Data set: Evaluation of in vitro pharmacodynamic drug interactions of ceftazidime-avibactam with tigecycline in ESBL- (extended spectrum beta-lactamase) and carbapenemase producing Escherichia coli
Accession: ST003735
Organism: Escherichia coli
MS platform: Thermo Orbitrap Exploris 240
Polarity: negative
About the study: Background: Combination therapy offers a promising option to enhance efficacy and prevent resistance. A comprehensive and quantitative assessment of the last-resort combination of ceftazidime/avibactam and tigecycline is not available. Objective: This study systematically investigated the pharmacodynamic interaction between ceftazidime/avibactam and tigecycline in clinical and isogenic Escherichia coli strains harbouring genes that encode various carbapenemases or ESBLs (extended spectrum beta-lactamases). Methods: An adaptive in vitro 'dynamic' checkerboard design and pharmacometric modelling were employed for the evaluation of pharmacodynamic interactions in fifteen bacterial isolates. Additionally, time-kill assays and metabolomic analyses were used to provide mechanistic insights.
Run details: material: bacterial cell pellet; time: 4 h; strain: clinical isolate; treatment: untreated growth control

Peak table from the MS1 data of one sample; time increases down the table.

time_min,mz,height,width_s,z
0.88,265.181,8.5e4,4,-
0.88,167.108,7.0e4,4,-
0.89,253.145,1.7e6,3,-
0.89,143.108,1.6e6,3,-
0.89,242.176,1.5e6,3,-
0.89,483.273,6.5e5,3,-
0.89,155.108,4.2e5,4,-
0.89,452.279,4.1e5,2,-
0.89,686.476,4.0e5,9,1
0.89,165.023,3.0e5,8,-
0.89,416.375,2.8e5,3,-
0.89,481.258,2.7e5,2,-
0.89,495.273,2.5e5,2,-
0.89,185.119,1.9e5,3,-
0.89,186.114,1.9e5,4,-
0.89,251.059,1.5e5,3,-
0.89,267.072,1.0e5,3,-
0.89,412.319,8.9e4,4,-
0.89,159.103,7.9e4,4,-
0.89,80.948,7.8e4,3,-
0.90,674.476,1.5e6,6,1
0.90,660.461,1.1e6,8,1
0.90,676.493,8.1e5,8,1
0.90,700.492,7.7e5,8,1
0.90,634.445,6.3e5,6,1
0.90,648.461,3.4e5,7,1
0.90,306.077,2.0e5,8,-
0.90,191.020,1.9e5,8,-
0.90,201.000,1.4e5,8,-
0.90,632.430,1.3e5,5,-
0.90,102.056,1.1e5,14,-
0.90,79.391,1.0e5,3,-
0.90,76.611,9.8e4,7,-
0.91,141.017,9.2e5,4,-
0.91,78.057,8.1e5,7,-
0.91,756.554,7.6e5,9,1
0.91,79.615,3.1e5,4,-
0.91,76.500,2.8e5,6,-
0.91,78.169,2.3e5,8,-
0.91,201.026,2.3e5,8,-
0.91,217.003,1.1e5,7,-
0.91,81.172,8.3e4,5,-
0.93,692.514,1.4e5,6,-
0.93,133.014,9.7e4,6,-
0.94,133.992,1.1e5,40,-
0.94,127.001,8.5e4,31,-
0.94,96.970,8.2e4,7,-
0.95,141.017,1.0e6,2,-
0.95,137.105,8.8e4,38,-
0.98,156.991,2.4e5,26,-
0.99,179.038,2.5e5,6,-
0.99,97.041,1.0e5,5,-
1.00,141.017,9.6e5,6,1
1.00,249.136,8.6e4,11,-
1.01,135.895,1.3e5,19,-
1.02,61.988,1.5e6,6,-
1.02,129.056,5.6e5,6,-
1.07,136.892,3.4e5,4,-
1.07,403.184,7.6e4,8,-
1.08,134.895,1.1e6,4,-
1.08,340.188,2.7e5,7,1
1.08,376.165,2.2e5,8,1
1.10,136.892,3.2e5,8,-
1.11,158.939,7.8e4,15,-
1.12,61.988,1.5e6,3,-
1.14,134.895,1.0e6,3,-
1.15,338.198,1.0e5,11,-
1.15,136.863,9.1e4,7,-
1.16,61.988,1.7e6,3,-
1.16,173.829,1.0e5,10,-
1.18,167.837,8.4e5,10,-
1.18,169.834,7.6e5,10,-
1.18,171.832,2.9e5,10,-
1.22,236.953,9.3e4,11,-
1.23,116.929,6.1e5,4,-
1.23,160.936,1.2e5,8,-
1.24,65.015,1.8e6,2,-
1.24,194.906,4.9e5,8,-
1.26,253.112,2.6e5,4,-
1.26,130.944,2.6e5,19,-
1.26,239.126,2.0e5,4,-
1.26,328.169,1.8e5,15,1
1.26,186.974,1.2e5,4,-
1.26,197.994,8.4e4,6,-
1.26,363.185,7.8e4,3,-
1.28,660.461,3.6e5,18,-
1.28,78.057,2.6e5,7,-
1.28,210.932,1.0e5,9,-
1.28,136.863,9.6e4,11,-
1.28,78.169,7.2e4,6,-
1.29,109.041,8.5e5,7,-
1.29,196.995,6.2e5,13,-
1.29,97.041,3.8e5,11,-
1.29,732.546,2.5e5,17,1
1.29,123.057,2.0e5,7,-
1.29,208.935,1.5e5,11,-
1.29,173.958,1.3e5,11,-
1.29,119.036,1.2e5,6,-
1.29,148.063,9.6e4,6,-
1.29,708.502,8.8e4,6,-
1.29,758.562,7.1e4,10,-
1.30,232.925,1.8e6,13,-
1.30,172.958,1.3e6,12,-
1.30,179.038,5.6e5,23,-
1.30,100.934,4.2e5,18,-
1.30,154.948,3.2e5,13,-
1.30,309.175,2.5e5,8,-
1.30,292.946,2.5e5,12,-
1.30,293.180,2.3e5,6,-
1.30,150.067,2.1e5,7,-
1.30,221.031,2.0e5,11,-
1.30,314.928,1.6e5,15,-
1.30,293.891,1.6e5,12,-
1.30,299.008,1.3e5,6,-
1.30,337.206,1.2e5,15,-
1.30,249.150,1.0e5,9,-
1.30,721.492,8.8e4,4,-
1.30,434.862,8.1e4,4,-
1.31,339.200,1.8e6,19,1
1.31,107.036,1.6e6,5,-
1.31,145.052,1.0e6,4,1
1.31,133.052,6.9e5,6,-
1.31,120.057,6.3e5,6,-
1.31,131.036,4.7e5,4,-
1.31,166.055,3.3e5,18,-
1.31,202.074,2.5e5,7,-
1.31,190.074,2.5e5,7,-
1.31,316.982,1.3e5,15,-
1.31,166.984,1.1e5,15,-
1.31,203.094,1.1e5,6,-
1.31,96.970,1.1e5,24,-
1.31,312.899,8.2e4,12,-
1.31,142.041,7.6e4,7,-
1.32,256.961,1.2e6,13,1
1.32,265.148,7.6e5,22,1
1.32,310.902,6.6e5,13,-
1.32,233.924,2.6e5,11,-
1.32,138.067,2.3e5,7,-
1.32,379.253,1.9e5,10,-
1.32,140.986,1.0e5,18,-
1.32,298.130,9.6e4,24,-
1.32,121.041,8.6e4,5,-
1.32,172.143,8.5e4,11,-
1.32,692.514,8.2e4,15,-
1.32,319.232,7.5e4,10,-
1.33,292.892,7.3e5,12,-
1.33,334.939,2.8e5,13,1
1.33,257.961,1.9e5,13,-
1.33,280.998,1.4e5,14,-
1.33,165.041,9.0e4,23,-
1.33,316.928,8.7e4,11,-
1.33,370.869,7.9e4,10,-
1.33,694.487,7.3e4,5,-
1.34,198.079,7.7e5,6,1
1.34,225.090,7.5e5,6,1
1.34,252.101,5.4e5,6,-
1.34,196.063,3.3e5,6,-
1.34,188.094,2.8e5,7,-
1.34,214.074,2.7e5,6,-
1.34,174.079,2.6e5,7,-
1.34,234.922,1.9e5,11,-
1.34,214.093,1.4e5,7,-
1.34,242.105,1.4e5,8,-
1.34,319.143,1.3e5,5,-
1.34,282.111,1.3e5,12,-
1.34,253.121,1.3e5,14,-
1.34,214.110,1.2e5,6,-
1.34,241.121,1.2e5,6,-
1.34,290.116,1.1e5,4,-
1.34,195.068,1.1e5,5,-
1.34,236.094,1.0e5,4,-
1.34,181.052,1.0e5,5,-
1.34,263.105,1.0e5,6,-
1.34,292.132,1.0e5,4,-
1.34,270.111,9.4e4,9,-
1.34,269.116,9.1e4,4,-
1.34,197.084,9.1e4,5,-
1.34,680.973,8.8e4,18,-
1.34,232.084,8.7e4,4,-
1.34,232.979,8.1e4,12,-
1.34,76.970,7.9e4,14,-
1.34,267.100,7.8e4,4,-
1.34,307.143,7.8e4,7,-
1.34,221.105,7.7e4,10,-
1.34,158.036,7.1e4,3,-
1.35,119.017,8.6e5,20,-
1.35,136.991,1.7e5,23,-
1.35,294.888,1.0e5,11,-
1.36,156.002,1.4e5,16,-
1.36,174.955,1.0e5,12,-
1.37,211.074,3.4e5,6,-
1.37,183.068,3.3e5,6,-
1.37,223.074,2.6e5,4,-
1.37,264.101,2.4e5,6,-
1.38,94.981,5.1e5,18,-
1.38,239.096,1.7e5,4,-
1.38,225.111,1.6e5,4,-
1.38,327.180,1.5e5,10,-
1.38,156.999,1.0e5,18,-
1.38,420.976,8.8e4,14,-
1.38,374.895,7.6e4,12,-
1.38,349.169,7.1e4,3,-
1.39,351.221,3.0e5,16,-
1.39,155.108,2.2e5,4,-
1.39,112.023,1.5e5,12,-
1.39,713.495,1.3e5,16,-
1.39,693.981,7.1e4,16,-
1.40,297.153,1.4e6,10,1
1.40,352.214,2.9e5,48,-
1.40,291.200,2.6e5,10,-
1.40,263.129,1.7e5,4,-
1.40,299.259,1.4e5,8,-
1.40,311.902,1.4e5,13,-
1.40,315.254,1.1e5,6,-
1.40,784.511,1.0e5,17,-
1.40,770.495,7.8e4,15,-
1.40,330.166,7.6e4,5,-
1.41,116.929,1.9e6,11,-
1.41,169.124,2.0e5,4,-
1.41,305.216,1.6e5,12,-
1.41,235.122,1.6e5,38,-
1.41,162.983,1.3e5,14,-
1.41,342.998,9.8e4,12,-
1.41,383.318,8.1e4,4,-
1.41,337.185,7.0e4,6,-
1.41,125.900,7.0e4,6,-
1.42,145.052,1.6e6,3,-
1.42,131.036,1.0e6,2,-
1.42,90.010,4.9e5,2,-
1.42,700.988,3.5e5,20,-
1.42,81.046,1.3e5,14,-
1.42,307.159,8.0e4,7,-
1.42,164.066,7.3e4,7,-
1.43,686.973,2.1e5,6,-
1.43,121.041,1.2e5,11,-
1.43,694.487,8.7e4,6,-
1.43,73.294,8.4e4,2,-
1.44,587.359,6.6e5,2,1
1.44,220.147,6.5e5,4,-
1.44,329.153,6.3e5,5,1
1.44,467.142,3.8e5,5,-
1.44,375.180,3.0e5,4,-
1.44,271.228,2.7e5,9,-
1.44,117.929,2.3e5,20,-
1.44,356.172,2.0e5,5,-
1.44,431.211,1.9e5,4,-
1.44,201.113,1.7e5,4,-
1.44,233.155,1.3e5,4,-
1.44,680.471,1.2e5,16,-
1.44,389.165,1.0e5,6,-
1.44,713.996,8.5e4,14,-
1.44,257.212,7.9e4,10,-
1.44,369.302,7.1e4,16,-
1.45,430.235,1.2e5,3,-
1.45,222.079,1.2e5,6,-
1.45,203.094,1.1e5,7,-
1.45,391.153,7.5e4,4,-
1.47,186.079,1.6e6,6,1
1.47,171.068,1.5e6,5,1
1.47,213.090,1.5e6,3,1
1.47,172.063,1.5e6,6,1
1.47,157.052,1.3e6,8,1
1.47,225.090,1.1e6,3,1
1.47,159.068,8.7e5,8,-
1.47,198.079,8.5e5,7,1
1.47,252.101,7.6e5,3,-
1.47,184.063,5.8e5,4,-
1.47,237.090,5.7e5,3,-
1.47,211.074,5.6e5,3,-
1.47,212.094,5.2e5,3,-
1.47,210.079,5.2e5,3,-
1.47,227.105,4.4e5,3,-
1.47,175.063,4.4e5,8,-
1.47,196.063,4.3e5,6,-
1.47,223.074,4.3e5,3,-
1.47,183.068,4.1e5,4,-
1.47,188.094,4.1e5,3,-
1.47,239.105,4.0e5,3,-
1.47,205.073,4.0e5,10,-
1.47,173.084,3.9e5,10,-
1.47,169.052,3.6e5,4,-
1.47,264.100,3.5e5,3,-
1.47,185.083,3.3e5,6,-
1.47,161.083,3.3e5,8,-
1.47,266.116,3.2e5,3,-
1.47,177.078,3.1e5,6,-
1.47,189.078,3.0e5,6,-
1.47,279.111,3.0e5,4,-
1.47,190.074,2.9e5,11,-
1.47,214.074,2.9e5,3,-
1.47,182.047,2.9e5,8,-
1.47,199.074,2.8e5,7,-
1.47,174.079,2.8e5,11,-
1.47,187.063,2.7e5,9,-
1.47,228.089,2.6e5,3,-
1.47,201.090,2.6e5,4,-
1.47,278.116,2.5e5,11,-
1.47,238.085,2.5e5,3,-
1.47,204.089,2.5e5,3,-
1.47,216.089,2.5e5,5,-
1.47,240.101,2.4e5,9,-
1.47,170.047,2.4e5,3,-
1.47,202.074,2.4e5,8,-
1.47,224.094,2.3e5,5,-
1.47,187.074,2.3e5,8,-
1.47,291.111,2.2e5,3,-
1.47,251.105,2.2e5,4,-
1.47,173.047,2.2e5,8,-
1.47,156.057,2.1e5,7,-
1.47,255.100,2.1e5,6,-
1.47,305.127,2.1e5,11,-
1.47,243.100,2.0e5,10,-
1.47,249.090,1.9e5,4,-
1.47,191.108,1.8e5,4,-
1.47,250.085,1.8e5,4,-
1.47,226.085,1.8e5,9,-
1.47,200.058,1.8e5,7,-
1.47,191.094,1.8e5,4,-
1.47,280.132,1.8e5,4,-
1.47,229.084,1.7e5,5,-
1.47,277.185,1.7e5,8,-
1.47,158.073,1.6e5,8,-
1.47,165.078,1.5e5,12,-
1.47,254.116,1.5e5,3,-
1.47,276.100,1.4e5,13,-
1.47,230.105,1.4e5,9,-
1.47,197.058,1.4e5,6,-
1.47,218.105,1.4e5,11,-
1.47,257.116,1.3e5,9,-
1.47,215.105,1.3e5,13,-
1.47,176.094,1.3e5,15,-
1.47,195.068,1.3e5,5,-
1.47,228.101,1.3e5,6,-
1.47,201.078,1.3e5,16,-
1.47,181.052,1.2e5,7,-
1.47,214.110,1.0e5,6,-
1.47,176.058,1.0e5,8,-
1.47,174.042,1.0e5,8,-
1.47,185.071,1.0e5,13,-
1.47,263.105,1.0e5,6,-
1.47,185.047,1.0e5,9,-
1.47,189.090,9.6e4,7,-
1.47,185.058,9.6e4,4,-
1.47,303.111,8.9e4,6,-
1.47,268.095,8.8e4,6,-
1.47,235.074,8.7e4,4,-
1.47,227.069,8.6e4,13,-
1.47,231.100,8.0e4,6,-
1.47,332.138,7.8e4,4,-
1.47,242.105,7.3e4,3,-
1.47,221.801,7.3e4,4,-
1.47,265.121,7.0e4,6,-
1.48,687.478,4.7e5,21,-
1.48,188.058,2.3e5,7,-
1.48,161.047,1.9e5,9,-
1.48,160.052,1.4e5,13,-
1.48,159.031,1.2e5,7,-
1.48,253.085,9.0e4,6,-
1.48,197.155,8.9e4,9,-
1.48,189.042,8.8e4,6,-
1.48,239.068,7.8e4,5,-
1.49,309.171,1.2e6,6,1
1.49,311.187,2.6e5,4,-
1.49,205.160,2.0e5,28,-
1.49,164.047,1.6e5,13,-
1.49,281.176,9.6e4,5,-
1.49,166.062,9.1e4,6,-
1.49,199.063,9.0e4,5,-
1.49,156.005,8.7e4,16,-
1.49,240.089,8.6e4,14,-
1.49,353.217,8.3e4,31,-
1.49,176.047,8.2e4,9,-
1.50,114.936,6.0e5,4,-
1.50,155.108,2.5e5,4,-
1.50,250.117,1.7e5,5,-
1.50,86.025,1.1e5,22,-
1.50,341.270,9.1e4,9,-
1.50,102.064,8.1e4,4,-
1.51,66.010,1.1e6,4,-
1.51,68.014,9.2e5,4,-
1.51,82.030,4.1e5,5,-
1.51,136.052,3.8e5,8,-
1.51,243.197,3.5e5,4,-
1.51,144.057,2.8e5,7,-
1.51,95.025,2.5e5,8,-
1.51,108.057,2.2e5,5,-
1.51,146.073,2.2e5,7,-
1.51,135.068,1.9e5,9,-
1.51,146.036,1.7e5,11,-
1.51,80.026,1.4e5,13,-
1.51,397.227,1.4e5,20,-
1.51,146.047,1.3e5,5,-
1.51,94.005,1.2e5,9,-
1.51,119.025,1.2e5,8,-
1.51,94.041,8.2e4,4,-
1.51,84.009,7.2e4,8,-
1.51,63.993,7.1e4,19,-
1.52,131.036,1.9e6,3,-
1.52,92.026,1.6e6,3,-
1.52,91.030,1.3e6,3,-
